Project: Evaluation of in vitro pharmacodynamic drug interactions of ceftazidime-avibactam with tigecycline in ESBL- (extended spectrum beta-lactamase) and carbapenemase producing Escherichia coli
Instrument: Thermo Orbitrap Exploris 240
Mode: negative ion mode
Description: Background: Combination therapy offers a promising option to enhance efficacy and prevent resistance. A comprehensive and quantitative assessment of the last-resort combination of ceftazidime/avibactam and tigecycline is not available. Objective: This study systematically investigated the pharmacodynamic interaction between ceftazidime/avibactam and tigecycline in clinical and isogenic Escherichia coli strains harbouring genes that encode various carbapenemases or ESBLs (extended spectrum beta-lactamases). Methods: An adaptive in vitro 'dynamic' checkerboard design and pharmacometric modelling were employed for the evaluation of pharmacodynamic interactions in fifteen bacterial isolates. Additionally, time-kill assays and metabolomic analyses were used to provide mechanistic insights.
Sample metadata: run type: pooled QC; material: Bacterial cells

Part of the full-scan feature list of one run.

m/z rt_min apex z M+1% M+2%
249.126 7.67 1.3e5 - - -
146.046 7.67 1.2e5 - - -
261.892 7.67 7.7e4 - - -
60.017 7.68 2.1e6 1 2 -
164.836 7.68 1.0e6 - - -
217.003 7.68 9.3e5 1 7 -
259.816 7.68 2.8e5 - - -
179.956 7.68 2.1e5 1 23 49
219.845 7.68 1.4e5 - - -
235.974 7.68 1.3e5 - - -
221.842 7.68 9.3e4 - - -
159.906 7.69 1.2e6 1 10 8
134.895 7.69 1.1e6 - - -
255.822 7.69 7.9e5 - - -
257.819 7.69 7.3e5 - - -
176.826 7.69 6.6e5 - - -
132.868 7.69 6.3e5 - - -
173.831 7.69 5.0e5 - - -
171.834 7.69 4.2e5 - - -
180.088 7.69 1.9e5 - - -
136.863 7.69 1.6e5 - - -
206.975 7.69 1.4e5 - - -
189.862 7.69 1.0e5 - - -
123.902 7.69 8.8e4 - - -
127.001 7.69 7.0e4 - - -
61.018 7.70 1.8e6 - - -
201.026 7.70 1.3e6 1 7 13
141.017 7.70 1.0e6 1 5 -
186.925 7.70 3.5e5 - - -
133.052 7.70 1.0e5 - - -
156.991 7.71 2.9e5 - - -
170.830 7.71 1.2e5 - - -
194.956 7.72 9.4e4 - - -
86.000 7.72 7.4e4 - - -
159.906 7.73 1.2e6 - - -
194.906 7.73 2.1e5 - - -
133.887 7.75 1.1e5 - - -
133.052 7.76 1.4e5 - - -
300.968 7.77 1.7e5 - - -
174.840 7.77 7.2e4 - - -
132.886 7.78 1.0e6 - - -
276.978 7.78 2.8e5 - - -
314.905 7.78 2.3e5 1 21 -
168.914 7.78 2.2e5 - - -
172.843 7.78 8.0e4 - - -
60.017 7.79 1.9e6 - - -
258.921 7.79 3.8e5 - - -
329.923 7.79 1.8e5 - - -
254.939 7.79 1.0e5 - - -
128.035 7.80 1.9e6 - - -
154.948 7.80 9.0e4 - - -
60.017 7.82 1.3e6 - - -
197.958 7.82 1.9e5 - - -
70.946 7.84 1.4e5 - - -
72.943 7.84 1.1e5 - - -
142.973 7.84 8.2e4 - - -
140.976 7.85 8.4e4 - - -
164.837 7.86 3.5e5 - - -
131.035 7.86 2.8e5 - - -
133.052 7.87 4.4e5 - - -
112.986 7.87 2.4e5 - - -
176.826 7.87 9.6e4 - - -
121.033 7.87 8.8e4 - - -
112.999 7.87 8.2e4 - - -
89.024 7.89 9.3e5 - - -
73.030 7.89 6.9e5 1 4 -
187.098 7.89 3.4e5 1 13 -
173.082 7.89 2.9e5 - - -
105.019 7.89 1.9e5 - - -
159.066 7.89 1.6e5 - - -
151.026 7.89 1.3e5 - - -
145.051 7.90 2.6e5 1 9 -
199.954 7.90 7.1e4 - - -
88.004 7.91 1.8e5 - - -
99.009 7.91 1.3e5 - - -
201.113 7.91 1.1e5 - - -
129.020 7.91 7.8e4 - - -
133.052 7.92 4.2e5 - - -
257.925 7.92 1.1e5 - - -
102.020 7.92 1.0e5 - - -
198.954 7.93 7.4e5 - - -
116.035 7.93 3.1e5 1 7 -
176.826 7.93 2.0e5 - - -
98.025 7.93 1.1e5 - - -
215.129 7.94 8.5e4 - - -
186.114 7.94 8.3e4 - - -
174.964 7.94 7.9e4 - - -
251.945 7.94 7.3e4 - - -
144.030 7.94 7.1e4 - - -
330.919 7.95 6.7e5 1 26 43
312.908 7.95 4.6e5 1 26 -
75.009 7.95 4.2e5 - - -
276.932 7.95 3.3e5 - - -
311.912 7.95 1.3e5 - - -
275.935 7.95 1.1e5 - - -
147.068 7.95 9.4e4 - - -
60.017 7.96 1.7e6 - - -
92.928 7.96 9.3e5 - - -
164.837 7.96 6.4e5 - - -
209.934 7.96 1.3e5 - - -
336.899 7.96 1.2e5 1 23 23
252.979 7.96 7.5e4 - - -
89.024 7.97 1.1e6 1 4 -
208.935 7.97 1.1e6 - - -
210.932 7.97 4.2e5 - - -
276.978 7.97 2.9e5 1 16 37
185.928 7.97 2.3e5 - - -
286.912 7.97 2.3e5 - - -
171.834 7.97 2.2e5 - - -
250.982 7.97 2.1e5 - - -
300.968 7.97 1.4e5 - - -
288.909 7.97 1.0e5 - - -
275.982 7.97 7.9e4 - - -
170.830 7.97 7.1e4 - - -
134.895 7.98 1.0e6 - - -
167.835 7.98 8.1e5 - - -
166.837 7.98 4.7e5 - - -
192.959 7.98 2.7e5 - - -
194.906 7.98 2.7e5 - - -
159.845 7.98 1.9e5 - - -
135.895 7.98 1.3e5 - - -
187.073 7.98 1.2e5 - - -
129.056 7.98 1.1e5 - - -
146.046 7.98 8.2e4 - - -
185.057 7.98 7.0e4 - - -
162.843 7.99 2.0e6 - - -
164.840 7.99 1.9e6 - - -
159.906 7.99 1.4e6 1 7 7
170.092 7.99 7.7e5 - - -
172.832 7.99 7.1e5 - - -
166.835 7.99 6.9e5 - - -
186.925 7.99 5.9e5 - - -
161.842 7.99 3.2e5 - - -
176.981 7.99 2.4e5 1 18 57
179.956 7.99 2.4e5 - - -
181.953 7.99 1.1e5 - - -
142.051 7.99 1.0e5 - - -
169.832 7.99 8.3e4 - - -
60.017 8.00 2.2e6 - - -
61.018 8.00 1.7e6 - - -
134.895 8.00 9.9e5 - - -
164.836 8.00 9.2e5 - - -
176.826 8.00 4.8e5 - - -
136.892 8.00 3.9e5 - - -
206.975 8.00 2.7e5 1 13 16
134.866 8.00 2.1e5 - - -
297.244 8.00 1.9e5 - - -
123.902 8.00 1.3e5 - - -
119.947 8.00 1.1e5 - - -
61.987 8.00 8.8e4 - - -
132.868 8.01 7.6e5 - - -
108.902 8.01 5.3e5 - - -
134.865 8.01 3.7e5 - - -
102.056 8.01 1.8e5 - - -
136.863 8.01 1.8e5 - - -
87.009 8.01 1.7e5 - - -
167.837 8.01 1.6e5 - - -
210.946 8.01 1.6e5 - - -
169.834 8.01 1.6e5 - - -
258.819 8.01 1.2e5 - - -
86.000 8.01 8.0e4 - - -
316.723 8.01 7.5e4 - - -
90.019 8.01 7.5e4 - - -
132.947 8.02 4.9e5 - - -
269.212 8.02 3.0e5 - - -
110.899 8.02 3.0e5 - - -
118.970 8.02 1.0e5 - - -
105.990 8.02 1.0e5 - - -
332.697 8.02 8.6e4 - - -
89.024 8.03 1.1e6 - - -
83.025 8.03 5.6e5 - - -
116.973 8.03 2.5e5 - - -
101.025 8.03 1.1e5 - - -
94.965 8.03 1.1e5 - - -
196.994 8.03 7.1e4 - - -
221.031 8.04 5.7e5 - - -
158.995 8.04 1.4e5 - - -
156.984 8.04 1.4e5 - - -
304.856 8.04 9.3e4 - - -
240.970 8.05 9.7e4 - - -
271.228 8.05 8.9e4 - - -
404.831 8.05 7.1e4 - - -
156.964 8.06 3.0e5 - - -
402.834 8.06 9.4e4 - - -
410.904 8.06 7.0e4 - - -
157.000 8.07 7.7e4 - - -
136.942 8.08 7.9e4 - - -
528.850 8.08 7.8e4 - - -
232.921 8.08 7.2e4 - - -
524.854 8.09 5.5e5 1 11 59
622.831 8.09 3.4e5 1 18 70
722.806 8.09 1.3e5 - - -
118.931 8.09 1.0e5 - - -
408.912 8.09 9.4e4 - - -
626.827 8.09 9.2e4 - - -
412.862 8.09 9.0e4 - - -
306.853 8.09 8.4e4 - - -
728.878 8.09 8.2e4 - - -
502.808 8.09 7.8e4 - - -
551.873 8.09 7.6e4 - - -
646.876 8.10 1.6e6 1 16 47
328.901 8.10 8.8e5 1 7 53
426.878 8.10 8.6e5 1 9 57
744.853 8.10 5.4e5 1 17 50
632.860 8.10 3.2e5 1 15 37
454.918 8.10 2.5e5 1 17 -
396.980 8.10 2.5e5 1 20 29
230.923 8.10 2.0e5 - - -
356.942 8.10 1.7e5 - - -
630.902 8.10 1.7e5 1 19 53
720.808 8.10 1.4e5 - - -
730.837 8.10 1.1e5 - - -
820.782 8.10 1.0e5 - - -
506.888 8.10 8.1e4 - - -
60.989 8.10 7.5e4 - - -
338.930 8.11 1.1e6 1 8 22
436.907 8.11 1.0e6 1 11 31
434.948 8.11 6.3e5 1 16 21
534.883 8.11 5.5e5 1 12 34
336.971 8.11 5.4e5 1 13 16
532.925 8.11 3.3e5 1 12 -
240.952 8.11 2.9e5 - - -
159.965 8.11 2.2e5 - - -
494.957 8.11 2.0e5 1 36 45
842.829 8.11 1.8e5 1 24 71
552.895 8.11 1.6e5 - - -
650.872 8.11 1.4e5 - - -
430.873 8.11 1.2e5 - - -
314.885 8.11 9.4e4 - - -
818.785 8.11 9.0e4 - - -
510.839 8.11 8.9e4 - - -
332.896 8.11 8.5e4 - - -
355.920 8.11 7.7e4 - - -
732.835 8.11 7.5e4 - - -
180.088 8.11 7.0e4 - - -
412.958 8.12 1.7e5 - - -
453.897 8.12 1.0e5 - - -
608.911 8.12 8.0e4 - - -
299.003 8.14 2.9e5 - - -
510.934 8.14 1.5e5 1 23 26
157.019 8.15 3.0e5 - - -
130.087 8.15 1.1e5 - - -
238.994 8.16 3.0e5 1 15 8
156.965 8.16 2.9e5 - - -
534.923 8.16 9.4e4 - - -
420.933 8.16 9.3e4 - - -
301.000 8.16 7.4e4 - - -
314.980 8.18 1.8e5 - - -
236.971 8.18 7.0e4 - - -
61.018 8.19 2.0e6 1 3 -
322.956 8.19 7.7e4 - - -
212.115 8.21 8.8e4 - - -
221.155 8.21 7.9e4 - - -
61.988 8.22 1.2e6 - - -
221.031 8.22 4.2e5 1 8 6
179.038 8.22 1.6e5 - - -
352.213 8.22 1.4e5 1 18 -
201.026 8.23 1.6e6 1 6 -
83.025 8.24 4.0e5 - - -
235.974 8.24 2.7e5 - - -
234.976 8.24 1.7e5 - - -
73.030 8.25 2.9e5 - - -
61.018 8.26 1.9e6 - - -
134.047 8.27 1.1e5 - - -
187.010 8.27 7.2e4 - - -
61.988 8.28 1.5e6 - - -
132.868 8.28 2.0e5 - - -
61.018 8.30 1.9e6 - - -
217.003 8.31 1.6e6 - - -
203.023 8.32 2.3e5 - - -
146.966 8.33 2.7e5 - - -
83.025 8.34 5.5e5 - - -
142.975 8.34 4.0e5 - - -
86.000 8.34 9.6e4 - - -
61.018 8.38 1.9e6 - - -
158.989 8.38 4.3e5 - - -
162.940 8.38 3.8e5 - - -
202.026 8.39 1.9e5 - - -
146.966 8.41 9.3e5 - - -
162.940 8.41 3.6e5 - - -
157.995 8.41 1.9e5 - - -
136.863 8.41 1.1e5 - - -
61.018 8.42 1.9e6 - - -
201.026 8.43 1.6e6 - - -
105.990 8.44 7.5e4 - - -
61.018 8.45 1.8e6 - - -
83.025 8.47 4.3e5 - - -
180.924 8.48 1.0e5 - - -
218.007 8.49 9.5e4 - - -
61.018 8.50 1.9e6 - - -
136.863 8.51 1.1e5 - - -
61.018 8.52 1.9e6 - - -
123.902 8.52 1.6e5 - - -
108.902 8.53 2.3e5 - - -
110.899 8.53 1.4e5 - - -
61.018 8.54 1.8e6 - - -
179.038 8.56 8.2e4 - - -
141.019 8.56 8.1e4 - - -
250.982 8.57 1.0e5 - - -
125.900 8.57 7.2e4 - - -
89.024 8.58 6.5e5 - - -
60.019 8.60 9.2e4 - - -
179.038 8.61 9.4e4 - - -
61.018 8.62 1.9e6 - - -
168.836 8.62 2.7e5 - - -
201.026 8.66 1.5e6 - - -
73.030 8.66 3.2e5 - - -
155.002 8.66 2.5e5 - - -
134.866 8.66 1.3e5 - - -
65.015 8.66 1.3e5 - - -
146.966 8.67 1.3e6 - - -
136.863 8.68 1.3e5 - - -
132.868 8.71 5.7e5 - - -
134.865 8.71 2.7e5 - - -
155.002 8.72 2.6e5 - - -
208.935 8.73 1.3e5 - - -
170.833 8.74 9.5e5 1 5 45
168.836 8.74 5.9e5 - - -
134.895 8.74 4.0e5 - - -
136.892 8.74 1.1e5 - - -
174.827 8.74 7.1e4 1 22 92
174.829 8.75 1.8e5 - - -
116.929 8.75 1.0e5 - - -
194.906 8.75 8.5e4 - - -
236.953 8.76 7.2e4 - - -
119.947 8.77 2.1e5 - - -
89.024 8.78 6.1e5 - - -
83.025 8.78 4.6e5 - - -
158.939 8.78 2.7e5 - - -
121.030 8.78 9.7e4 - - -
121.944 8.78 7.0e4 - - -
221.031 8.79 1.1e6 - - -
159.078 8.79 5.0e5 - - -
244.055 8.79 1.5e5 - - -
265.075 8.80 1.4e6 1 10 -
116.973 8.80 1.1e6 - - -
73.030 8.80 3.4e5 - - -
241.081 8.80 2.7e5 - - -
299.006 8.80 2.4e5 - - -
352.213 8.80 1.7e5 - - -
61.021 8.80 8.0e4 - - -
485.003 8.81 8.0e5 - - -
320.997 8.81 6.2e5 - - -
196.994 8.81 3.6e5 - - -
731.012 8.81 3.0e5 - - -
381.010 8.81 2.7e5 - - -
390.001 8.81 2.6e5 - - -
61.226 8.82 1.3e6 - - -
567.006 8.82 7.1e5 - - -
649.009 8.82 6.8e5 - - -
179.038 8.82 3.9e5 - - -
362.982 8.83 2.0e6 - - -
283.029 8.83 4.8e5 - - -
282.976 8.83 4.1e5 - - -
772.996 8.83 2.9e5 - - -
526.988 8.84 1.1e6 - - -
140.993 8.84 1.0e6 - - -
280.979 8.84 9.5e5 - - -
118.970 8.84 8.9e5 - - -
364.979 8.84 8.5e5 - - -
447.035 8.84 7.7e5 - - -
790.033 8.84 6.5e5 - - -
472.037 8.84 5.5e5 - - -
96.757 8.84 4.4e5 - - -
358.995 8.84 2.9e5 - - -
610.987 8.84 2.7e5 - - -
523.001 8.84 2.3e5 - - -
209.004 8.85 2.0e6 - - -
140.994 8.85 2.0e6 - - -
717.043 8.85 1.6e6 1 24 -
756.039 8.85 1.5e6 - - -
756.541 8.85 6.7e5 - - -
690.993 8.85 6.3e5 - - -
446.982 8.85 6.3e5 - - -
440.998 8.85 3.7e5 - - -
528.985 8.85 3.6e5 - - -
137.759 8.85 2.2e5 - - -
141.040 8.86 2.1e6 - - -
70.338 8.86 1.6e6 - - -
838.544 8.86 1.4e6 2 57 -
444.985 8.86 1.2e6 - - -
608.991 8.86 6.3e5 - - -
128.005 8.86 4.7e5 - - -
727.019 8.86 2.6e5 - - -
865.028 8.87 5.2e5 - - -
768.020 8.87 2.4e5 - - -
319.039 8.87 2.4e5 - - -
70.449 8.87 2.2e5 - - -
276.992 8.87 2.0e5 - - -
797.543 8.88 1.2e6 - - -
783.025 8.88 8.9e5 - - -
79.450 8.88 7.5e5 - - -
872.036 8.88 6.6e5 - - -
831.035 8.88 5.6e5 2 65 -
76.256 8.88 4.4e5 - - -
88.561 8.88 2.0e5 - - -
509.022 8.88 1.7e5 - - -
305.035 8.89 1.4e6 - - -
879.545 8.89 1.2e6 2 91 -
117.258 8.89 3.1e5 - - -
